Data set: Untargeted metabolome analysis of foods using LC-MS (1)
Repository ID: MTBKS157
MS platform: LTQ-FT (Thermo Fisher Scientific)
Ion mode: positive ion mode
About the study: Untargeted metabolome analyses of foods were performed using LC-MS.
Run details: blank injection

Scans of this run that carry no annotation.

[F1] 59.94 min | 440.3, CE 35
404.7 100
405.4 96
422.5 80
417.3 66
387.2 56
192.3 52
317.3 51
365.8 50
394.4 40
281.3 23

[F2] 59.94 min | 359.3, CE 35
341.2 100
310.1 11
323.2 10
265.2 10
251.3 7
255.3 7
279.3 7
239.0 7
195.1 6
318.1 6
122.9 5
163.2 5
313.0 4
295.4 2
296.5 2

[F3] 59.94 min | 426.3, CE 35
408.2 100
397.8 33
409.3 32
326.4 30
381.0 29
382.1 28
385.4 27
377.3 21
181.1 20
390.6 20
255.0 16
297.2 14
426.2 14
361.8 13
247.2 10
310.0 9
391.3 8
289.4 7
352.2 7
330.9 5
319.5 5

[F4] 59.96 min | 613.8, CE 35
595.9 100
518.1 71
285.2 51
315.8 50
521.4 49
300.1 46
248.7 37
555.5 37
595.0 16
473.3 15
385.6 10

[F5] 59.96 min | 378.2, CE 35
361.1 100
342.8 74
360.2 60
337.1 60
241.1 32
191.0 28
225.2 23
261.2 22
135.1 22
168.8 17
207.1 16
217.1 15

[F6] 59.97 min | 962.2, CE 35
618.1 100
757.7 84

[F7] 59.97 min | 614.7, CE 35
472.3 100
323.0 33
301.9 32
551.3 32
457.1 32
395.4 31
568.5 30
281.0 28
329.1 20
585.3 19
415.5 16
439.3 15
341.4 8

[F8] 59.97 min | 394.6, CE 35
377.4 100
347.6 18
375.4 14
263.1 10
341.5 6
206.1 6
351.3 5
142.9 4
376.4 4
123.1 3

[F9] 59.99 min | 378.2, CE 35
360.4 100
361.3 70
197.3 31
341.4 31
145.0 27
337.1 25
149.1 24
307.1 19
213.3 19
131.2 17
153.3 16
156.7 16
201.2 15
151.1 14
138.8 14
109.0 13
246.8 13
178.9 13
222.6 11
347.1 10
329.2 10
290.2 10

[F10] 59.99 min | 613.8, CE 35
316.2 100
613.8 99
459.5 95
253.0 86
596.1 83
359.4 77
568.8 35

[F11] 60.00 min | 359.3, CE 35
341.2 100
313.0 27
337.8 20
251.3 13
258.3 13
191.3 10
315.8 8
265.4 7
310.3 6
323.2 6
231.1 4
116.5 2

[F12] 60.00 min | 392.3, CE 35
149.0 100
280.3 36
196.8 35
167.9 30
145.2 26
222.9 25
343.1 24
350.9 21
374.0 19
151.0 19
334.1 19
374.8 19
210.9 17
357.0 17
278.9 17
150.0 17
260.6 17
336.3 15
279.7 15
327.0 12
123.2 11
201.1 9

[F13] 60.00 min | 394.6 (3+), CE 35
377.3 100
376.3 87
131.1 51
211.1 42
235.1 32
358.7 19
292.0 11
327.0 11
522.3 11

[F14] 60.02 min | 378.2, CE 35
361.2 100
360.1 68
293.5 53
210.2 48
291.4 38
135.0 34
342.9 34
171.3 30
252.8 28
233.1 25
115.0 24
309.2 23
334.2 20
227.2 13
185.1 12
168.9 11
133.2 11
219.3 9
203.1 9

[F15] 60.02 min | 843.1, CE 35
815.6 100
417.9 68
806.2 60
789.7 24

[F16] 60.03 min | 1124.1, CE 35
943.9 100

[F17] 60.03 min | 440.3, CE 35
189.4 100
422.2 95
395.6 52
157.0 23
390.9 19
404.8 19
379.3 17
163.2 14
378.1 12

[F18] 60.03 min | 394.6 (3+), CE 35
1114.7 100
350.1 60
871.8 48
201.4 46
197.3 42
253.5 35
327.3 30
205.1 18
173.2 17
659.2 15
292.5 14
376.3 13
295.3 13
249.3 13
377.5 11

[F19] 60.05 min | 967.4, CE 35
930.7 100
922.7 44
853.3 39
877.4 28
298.6 17

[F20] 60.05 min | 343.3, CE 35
325.4 100
263.1 23
287.1 9
269.2 9
255.6 7
122.9 3
297.1 3
245.3 2

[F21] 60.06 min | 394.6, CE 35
377.4 100
376.3 59
320.0 33
341.3 22
348.4 19
327.2 18
234.9 16
289.4 15
330.4 12
335.1 10
309.5 9
189.1 8

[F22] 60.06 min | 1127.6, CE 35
1037.5 100
488.2 67
539.3 32

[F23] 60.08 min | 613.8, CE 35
420.1 100
402.1 31
596.3 8
578.3 7

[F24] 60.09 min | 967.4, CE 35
908.6 100
947.7 97

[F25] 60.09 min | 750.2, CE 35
731.7 100
465.1 47
392.6 40
660.1 29
578.1 16

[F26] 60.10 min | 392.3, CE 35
149.1 100
279.3 38
303.3 35
328.9 33
150.1 31
239.2 29
375.0 28
360.9 23
264.1 22
361.8 22
341.4 19
236.0 17
231.1 13
343.5 13
123.1 12
280.0 7
342.4 7
320.9 6
327.2 5

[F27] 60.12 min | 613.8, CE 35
590.8 100
569.1 59
293.2 24
596.0 23
237.1 20
561.8 15

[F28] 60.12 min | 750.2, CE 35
729.1 100
750.5 71

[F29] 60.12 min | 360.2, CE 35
342.7 100
107.6 38
316.1 33
281.3 29
220.3 26
203.3 26
324.4 22
360.2 19
289.1 17
208.8 12

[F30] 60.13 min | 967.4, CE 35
937.7 100
949.8 63
949.1 18

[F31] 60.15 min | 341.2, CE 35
323.4 100
181.0 18
265.6 13
286.7 9
171.1 7

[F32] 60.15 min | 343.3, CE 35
325.3 100
249.1 7
245.2 6
122.9 5
231.2 5
270.0 4
151.0 3
284.7 3
290.3 2
226.9 2
308.3 2

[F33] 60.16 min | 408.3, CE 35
297.1 100
341.1 80
327.3 49
390.9 40

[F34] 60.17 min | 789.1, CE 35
771.6 100

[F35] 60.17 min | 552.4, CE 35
475.1 100
535.5 99
534.1 81
314.2 75
517.5 60
493.1 59
292.1 57
480.2 55
308.3 46
505.7 28
468.5 22
524.8 19
176.9 17

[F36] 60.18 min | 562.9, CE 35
278.8 100
525.7 43
545.2 35
388.3 34
481.5 28
501.4 25

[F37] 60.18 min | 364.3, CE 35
329.2 100
113.1 88
257.1 75
294.9 63
156.9 50
346.9 45
290.3 43
307.2 34
153.1 27
200.6 25
197.0 23
125.0 23
315.0 23
346.1 22
198.2 22
322.2 20
188.7 18
179.1 17
231.0 15
173.1 14
287.1 11

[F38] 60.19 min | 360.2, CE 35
324.7 100
342.3 87
249.1 35
343.1 31
289.1 30
247.4 30
311.2 22
193.3 22
307.4 20
275.4 20
271.0 19
137.9 14
316.4 13
281.4 12
329.2 12
217.1 10
258.4 9
272.2 8
111.1 7
318.9 7
133.3 7
344.4 6

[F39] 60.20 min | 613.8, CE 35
569.2 100
346.3 75
551.2 52
355.3 43

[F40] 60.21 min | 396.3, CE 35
360.1 100
378.4 87
171.2 78
318.0 55
248.4 25

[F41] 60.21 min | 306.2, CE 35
270.6 100
289.1 86
246.2 86
174.8 81
206.6 70
257.4 65
113.1 48
269.2 38
264.9 35
285.0 29
252.9 29
262.1 22
149.2 22
217.1 17
260.0 16
110.9 14
288.0 14

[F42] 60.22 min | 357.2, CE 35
339.3 100
311.1 9
300.0 9
301.7 7
215.4 5
255.2 5
227.2 4
148.9 3
186.1 3
189.2 2
173.3 2
191.3 2

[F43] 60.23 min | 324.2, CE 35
268.2 100
308.5 2

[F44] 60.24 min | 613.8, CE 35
555.0 100
550.4 69
320.7 62
371.5 24
527.1 22

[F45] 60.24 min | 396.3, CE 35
378.4 100
346.5 70
254.2 56
227.3 56
379.3 23

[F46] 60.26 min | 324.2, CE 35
268.2 100
212.2 4

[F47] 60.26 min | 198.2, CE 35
83.0 100
97.0 54
94.9 51
114.1 33
93.1 33
121.1 31
111.0 30
180.1 27
156.7 27
125.0 23
106.9 21
99.9 19
69.0 16
81.0 16
180.9 13
137.8 12
72.1 12
126.3 12
134.9 11
70.9 10
151.8 8
78.8 8

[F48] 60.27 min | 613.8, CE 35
219.9 100

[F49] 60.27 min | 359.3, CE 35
341.3 100
323.2 18
265.5 12
242.6 9
314.0 8
330.8 4
245.1 4
306.6 4
251.2 4
315.8 3
168.9 3
328.2 2
204.8 2

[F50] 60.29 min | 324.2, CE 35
268.2 100
212.1 4

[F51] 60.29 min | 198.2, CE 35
83.0 100
121.0 70
97.0 64
106.7 58
93.1 56
110.2 37
157.1 34
109.0 33
163.2 30
137.9 30
180.1 29
110.9 27
189.0 24
181.3 22
135.0 21
71.7 21
125.4 19
128.1 18
67.0 18
126.1 16
69.0 14
81.1 11

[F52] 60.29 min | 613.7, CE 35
525.4 100
162.0 76
554.0 73
528.9 53
596.5 51
488.1 26

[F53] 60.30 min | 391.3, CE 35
374.4 100
357.0 45
168.1 40
343.1 40
375.2 34
165.0 20
217.0 19
360.7 17
260.1 16
177.4 10

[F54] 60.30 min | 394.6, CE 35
377.4 100
263.3 63
153.7 58
307.3 39
376.2 25
363.2 21
171.3 20
235.0 17
224.1 13
173.1 11
347.7 8
358.3 6

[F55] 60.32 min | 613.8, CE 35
311.1 100
539.1 76
417.6 71
595.4 35

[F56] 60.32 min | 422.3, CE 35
337.3 100
387.0 94
391.0 72
368.9 50
405.0 49
281.4 44
324.0 43
311.5 42
143.1 33
223.4 30
315.2 28
371.2 27
333.5 26
206.0 22
282.3 22
231.4 21
195.2 19
262.9 17
363.4 16
221.1 16
404.3 16
253.1 14

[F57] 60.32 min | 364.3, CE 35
318.2 100
346.1 95
277.4 70
347.3 64
271.0 60
320.0 52
233.8 49
328.6 47
275.1 47
305.2 42
189.0 38
334.3 36
307.3 34
212.8 34
113.0 30
155.1 28
130.9 26
279.3 24
160.8 21
223.1 20
139.6 18

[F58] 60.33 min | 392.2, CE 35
280.1 100
148.9 86
279.2 73
273.2 61
260.6 53
360.6 50
139.2 42
167.2 39
211.5 34
173.0 24
221.0 23
364.1 22
195.2 21
373.5 20
345.7 19
123.1 18
374.5 18
300.9 16
167.9 15
239.4 13
200.2 11
135.1 11

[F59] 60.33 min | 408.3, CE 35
391.0 100
358.9 15
391.7 9
149.0 7
193.5 4

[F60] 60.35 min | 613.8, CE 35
574.2 100
456.3 66
535.4 51
554.9 47
595.9 46
249.2 46
371.2 37
573.0 35
595.2 32
349.2 20
367.4 13

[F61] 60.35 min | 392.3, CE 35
289.2 100
169.2 84
279.2 83
261.2 70
343.2 69
150.0 66
137.1 57
260.6 53
325.3 42
357.2 39
301.0 38
329.4 38
175.2 36
165.2 34
327.1 31
280.1 30
171.2 28
112.9 24
161.1 23
241.3 22
153.0 22
361.1 22

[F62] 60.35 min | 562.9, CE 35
548.9 100
361.3 41
506.1 18

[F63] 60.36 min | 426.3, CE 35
408.4 100
403.7 91
384.9 43
285.4 35
284.3 27
123.2 23
298.2 14
158.8 8
